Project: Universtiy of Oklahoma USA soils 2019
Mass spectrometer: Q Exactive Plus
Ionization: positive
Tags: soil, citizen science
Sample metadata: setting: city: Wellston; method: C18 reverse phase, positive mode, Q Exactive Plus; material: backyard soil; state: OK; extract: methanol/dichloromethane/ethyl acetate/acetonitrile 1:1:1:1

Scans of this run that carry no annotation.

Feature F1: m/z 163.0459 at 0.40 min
140.0298 100
163.0459 40
84.9602 33
139.9822 12
138.0343 9
116.9665 8
128.9507 8
122.0191 8
102.9706 5
135.0077 5
80.9457 4
105.0339 4
116.9974 4
56.9655 4
113.9639 3
146.9612 3
98.9869 3
85.9636 2
120.9809 2
107.0857 1
55.9351 1
98.9562 1

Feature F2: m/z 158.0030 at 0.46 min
125.0026 100
97.0080 69
106.9922 58
78.9976 24
84.9602 10
130.0081 3
148.0184 3
158.0031 3
120.0235 2
56.9655 2
60.9870 2
111.9685 2
102.9706 2
112.1124 1
134.9727 1
115.9642 1

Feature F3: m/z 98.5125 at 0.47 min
56.9655 100
87.0045 25
77.9993 4
72.9377 3
96.0098 3
90.9482 2

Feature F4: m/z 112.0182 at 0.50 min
89.0024 100
98.0076 75
70.9424 19
77.0134 18
56.9655 17
68.0080 9
88.9528 9
88.0049 8
86.0186 7
84.0813 4
107.0129 4
84.0448 2
59.9309 2
79.9970 2
97.0098 2
61.0403 2
60.0451 2
68.0499 2
67.0548 1
106.9632 1
107.0013 1
102.0222 1
95.0497 1
74.9759 1
56.0502 1
94.0654 1

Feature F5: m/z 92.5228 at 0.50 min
60.9584 100
81.0147 12
90.0201 7
59.9617 2
72.0095 2
56.9656 2
78.9687 1

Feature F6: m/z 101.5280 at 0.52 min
56.9655 100
79.0184 52
88.0236 19
70.0131 16
97.0080 2
74.9759 1
61.0079 1

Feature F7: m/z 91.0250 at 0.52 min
56.9655 100
79.0184 12
88.0237 6
70.0132 4

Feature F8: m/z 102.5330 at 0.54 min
56.9655 100
79.0184 42
88.0236 24
70.0131 11
57.0707 3
61.0290 2

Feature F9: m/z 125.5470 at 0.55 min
84.9601 100
98.9757 34
116.9860 20
56.9655 12
102.9705 11
97.9918 4
71.9524 2
120.9807 2
79.0183 1
116.0021 1

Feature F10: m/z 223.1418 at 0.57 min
176.9805 100
223.1415 79
199.9966 64
194.9911 14
181.9859 7
158.9696 6
174.9849 5
98.9756 4
116.9859 4
134.9968 2
84.9604 1
205.0385 1
140.9597 1
56.9656 1
178.9850 1

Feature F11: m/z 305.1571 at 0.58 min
305.1566 100
258.9514 60
234.9512 30
276.9618 16
84.9601 6
61.0290 5
281.9663 4
234.9305 2
286.9824 2
89.0601 1
253.8815 1
160.9231 1
242.9599 1
197.8918 1
276.8986 1
102.9709 1

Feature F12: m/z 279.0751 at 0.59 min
84.9601 100
191.0222 38
102.9697 25
208.9558 21
120.9791 16
149.0232 13
209.0314 12
138.9897 9
173.0116 3
226.9660 3
186.9361 2
214.0382 2
56.9656 2
57.0708 2
152.9643 2
203.9354 2
219.0563 2
196.9190 2
86.9848 2
98.9760 2

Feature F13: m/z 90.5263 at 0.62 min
62.0325 100
61.0291 93
63.0333 22
56.9655 21
79.0182 2
88.0231 2
72.0812 2

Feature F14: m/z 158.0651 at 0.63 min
98.9757 100
116.9860 99
134.9964 64
56.9655 13
153.0069 5
140.0018 4
61.0291 4
125.0026 3
97.0079 2
106.9922 2
60.0451 2
71.9525 2
84.9602 2

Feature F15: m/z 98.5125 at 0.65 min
56.9655 100
87.0044 32
72.9376 4
77.9993 4
96.0097 3
90.9480 3
71.9524 3
70.0656 2
81.0453 1

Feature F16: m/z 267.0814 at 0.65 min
197.0399 100
169.0087 77
141.0138 49
99.0034 29
179.0290 23
220.9059 18
192.9110 16
84.9602 15
196.9403 14
123.0035 12
150.9984 11
155.0300 9
248.9702 5
126.9980 5
121.0080 4
210.9215 4
205.9380 4
139.0180 3
57.0704 3
220.0562 3
56.9655 3
258.1451 3
192.0240 3
156.8906 3
202.8970 3
174.9010 3
238.9154 2
151.0860 2
161.0506 2
113.9076 2
180.1320 2

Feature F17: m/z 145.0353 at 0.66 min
122.0193 100
56.9655 76
97.0079 14
84.9601 13
78.9976 6
121.9662 4
145.0350 4
104.0089 3
60.9871 3
116.9860 3
98.9758 2
134.9961 2
135.0075 2
62.9296 2
116.9971 2
102.9704 2
99.0035 1
121.0164 1
140.0297 1

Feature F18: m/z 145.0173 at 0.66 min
122.0193 100
56.9655 75
84.9601 13
97.0079 13
78.9976 7
121.9663 5
104.0087 3
60.9872 3
116.9859 3
135.0058 2
116.9969 2
134.9966 2
98.9757 2
102.9706 2
99.0034 2
62.9298 1

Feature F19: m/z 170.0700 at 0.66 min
98.9756 100
116.9860 87
134.9965 51
84.9601 18
56.9655 13
158.0124 10
61.0291 10
119.0191 7
140.0018 7
153.0070 4
126.0437 4
112.0283 3
163.0279 3
89.0601 3
99.9790 3
102.9706 3
93.0577 3
128.9509 3
117.9891 2
135.0487 2
92.0496 2
121.0333 2
158.9966 2
135.9998 1
137.0296 1
71.9523 1
146.9611 1
120.9806 1

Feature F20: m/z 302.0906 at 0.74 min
84.9601 100
191.0226 46
102.9706 14
173.0119 9
209.0332 5
120.9811 3
278.9010 2
214.0380 2
186.9355 2
213.9226 2
201.9222 2
98.9756 2
255.9331 2
168.9041 1
83.0553 1
92.9298 1
56.9652 1

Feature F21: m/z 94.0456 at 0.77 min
71.0297 100
80.0349 17
62.0244 4
82.0143 2
71.0586 1

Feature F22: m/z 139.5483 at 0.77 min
98.9757 100
116.9860 76
134.9965 32
56.9655 23
74.0970 11
71.9524 3
114.0890 1

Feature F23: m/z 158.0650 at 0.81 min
116.9860 100
98.9757 93
134.9965 74
56.9655 13
153.0070 6
140.0018 4
125.0026 4
106.9922 3
97.0079 3
84.9602 2
71.9524 2
61.0291 2
60.0450 1

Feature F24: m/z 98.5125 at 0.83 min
56.9655 100
87.0045 29
72.9376 3
96.0096 3
77.9992 3
90.9479 3
71.9524 2
70.0657 1
56.0502 1

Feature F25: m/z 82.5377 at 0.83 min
71.0297 100
56.9655 29
80.0349 20
56.0501 5
62.0243 4
55.0549 2
70.9612 2
58.9616 2

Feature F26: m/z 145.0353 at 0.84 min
122.0193 100
56.9655 50
84.9601 14
97.0080 13
78.9975 6
145.0350 4
104.0089 4
60.9872 3
102.9706 3
121.9664 3
116.9975 3
135.0077 2
134.9964 2
116.9860 1
99.0037 1
98.9756 1
98.9868 1
62.9298 1

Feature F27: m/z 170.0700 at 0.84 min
98.9757 100
116.9860 82
134.9965 50
84.9601 37
56.9655 15
61.0291 9
158.0123 9
119.0190 9
140.0017 7
102.9706 6
128.9507 6
93.0577 5
153.0071 4
92.0498 3
146.9612 3
99.9791 3
112.0283 3
126.0438 3
117.9895 3
163.0269 2
87.9562 2
89.0603 2
120.9811 2
97.9916 2
71.9524 2
101.0086 2
158.9965 2
135.9998 1
137.0296 1
135.0490 1
121.0336 1
142.0349 1
143.9969 1

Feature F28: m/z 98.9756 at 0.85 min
56.9655 100
87.0044 63
98.9757 36
88.0046 18
71.9524 11
72.9375 10
97.0099 10
77.9991 7
96.0098 6
90.9481 6
60.0450 4
79.0547 3
81.0451 3
81.0703 3
71.0497 3
57.9355 3
57.0454 1

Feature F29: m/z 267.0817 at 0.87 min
197.0401 100
169.0085 72
220.9059 58
141.0136 56
192.9104 29
99.0036 28
179.0287 28
84.9602 23
196.9398 23
248.9724 16
123.0032 15
210.9218 9
174.9005 9
150.9983 8
126.9980 7
155.0299 7
220.9400 6
243.9223 5
202.8959 5
220.0553 5
97.0080 4
121.0079 4
172.9516 4
54.9655 4
95.0860 4
112.0791 4
56.9658 4

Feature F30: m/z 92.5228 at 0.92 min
60.9584 100
63.0334 21
81.0149 21
64.0367 17
90.0199 8
56.9655 3
62.0326 2
59.9617 2
73.0394 2

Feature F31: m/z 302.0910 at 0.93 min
84.9601 100
191.0229 36
278.8966 20
102.9707 17
273.9106 5
234.9058 5
255.9328 4
213.9221 4
173.0116 4
237.9216 4
70.9299 3
168.8955 3
86.0772 3
145.8548 3
237.1256 3

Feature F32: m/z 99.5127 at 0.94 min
56.9655 100
88.0049 26
77.0133 15
97.0096 7
97.9917 5
86.0186 4
71.9525 3
60.0451 3
83.0134 3
73.0394 3

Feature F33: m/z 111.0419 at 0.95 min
88.0046 100
97.0098 65
56.9655 30
88.0238 13
77.0133 9
60.0451 5
79.0185 4
86.0187 3
106.0148 3
55.0551 2
87.1033 2
111.0444 2

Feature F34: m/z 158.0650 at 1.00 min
116.9860 100
98.9756 90
134.9964 74
56.9655 12
125.0025 9
97.0079 6
153.0069 6
106.9922 5
140.0018 4
84.9601 2
71.9524 2
78.9974 2

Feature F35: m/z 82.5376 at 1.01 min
71.0297 100
56.9655 22
80.0349 21
62.0245 7
58.9614 3
56.0502 3
70.9627 1
68.0122 1

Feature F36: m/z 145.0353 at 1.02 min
122.0193 100
56.9655 28
97.0079 14
84.9601 12
78.9975 6
145.0351 4
104.0089 3
60.9871 3
102.9702 3
121.9664 2
135.0077 2
116.9973 2
99.0038 2
80.9934 1
116.9864 1
134.9966 1
98.9868 1

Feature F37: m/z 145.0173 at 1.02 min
122.0193 100
56.9655 27
84.9601 13
97.0080 13
78.9976 6
60.9871 4
104.0088 4
121.9664 3
135.0079 2
116.9973 2
102.9704 2
99.0036 1
98.9869 1
98.9758 1
134.9967 1

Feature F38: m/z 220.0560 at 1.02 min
84.9602 100
169.0093 82
196.9401 76
141.0139 65
197.0401 49
99.0036 36
214.9455 25
56.9655 22
102.9706 21
205.9382 21
132.9582 12
150.9691 12
71.0830 11
179.0286 10
123.0033 9
191.9715 9
71.0794 9
61.0402 7
72.9377 6
150.9977 6
194.9447 6
60.0412 6
153.8593 5
93.9159 5

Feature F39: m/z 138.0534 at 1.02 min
116.9860 100
98.9757 81
134.9963 80
138.0548 35
56.9655 29
55.9351 21
128.9508 15
114.9711 13
61.0290 6
120.0446 5
84.9603 4
110.0598 3
71.9527 3
69.0456 3
88.9689 3
87.9860 3
97.1252 3

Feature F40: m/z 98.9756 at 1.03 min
56.9655 100
87.0045 74
98.9758 29
88.0046 19
72.9376 11
77.9992 10
97.0097 9
90.9479 9
71.9524 9
96.0098 8
60.0451 5
81.0705 3
81.0453 3
79.0551 2
71.0499 1
79.0183 1
